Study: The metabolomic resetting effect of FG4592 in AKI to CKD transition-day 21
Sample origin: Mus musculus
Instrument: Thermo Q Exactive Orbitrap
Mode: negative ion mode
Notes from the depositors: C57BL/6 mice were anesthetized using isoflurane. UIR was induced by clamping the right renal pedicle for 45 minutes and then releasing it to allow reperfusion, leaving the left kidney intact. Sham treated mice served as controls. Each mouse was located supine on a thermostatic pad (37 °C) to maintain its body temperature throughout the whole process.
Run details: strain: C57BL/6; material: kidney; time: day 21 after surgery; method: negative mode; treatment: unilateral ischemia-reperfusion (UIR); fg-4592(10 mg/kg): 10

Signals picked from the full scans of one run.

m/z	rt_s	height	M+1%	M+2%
112.984	457	5.8e5	-	-
213.879	457	6.3e4	-	-
194.045	457	4.2e4	-	-
172.039	458	3.2e5	-	-
159.101	458	1.1e5	-	-
316.050	459	3.8e4	-	-
123.044	459	7.5e4	-	-
279.120	459	6.3e4	-	-
228.009	459	3.7e4	-	-
293.016	460	2.9e5	11	11
256.155	460	6.0e4	-	-
383.172	460	5.3e4	-	-
285.182	460	5.0e4	-	-
187.006	460	3.7e4	-	-
245.139	461	7.5e4	-	-
288.182	461	4.5e4	-	-
143.914	461	3.1e5	-	-
127.014	461	1.5e5	-	-
448.183	461	1.3e5	22	-
431.193	461	1.2e5	25	-
421.164	461	1.2e5	20	34
198.113	462	9.6e4	-	-
242.140	462	8.0e4	-	-
328.083	463	5.1e4	-	-
116.070	463	6.2e5	-	-
401.241	463	1.0e5	-	-
374.222	463	9.7e4	-	-
177.902	463	4.4e4	-	-
116.927	464	7.1e5	-	-
214.108	464	1.0e5	-	-
214.144	464	4.7e4	-	-
112.984	464	6.5e5	-	-
186.113	464	6.0e5	12	-
149.993	464	5.3e5	-	-
210.914	464	3.9e5	-	-
212.912	464	1.5e5	-	-
245.835	464	1.0e5	-	-
247.832	464	8.8e4	-	-
337.123	464	8.5e4	24	-
200.886	464	6.0e4	-	-
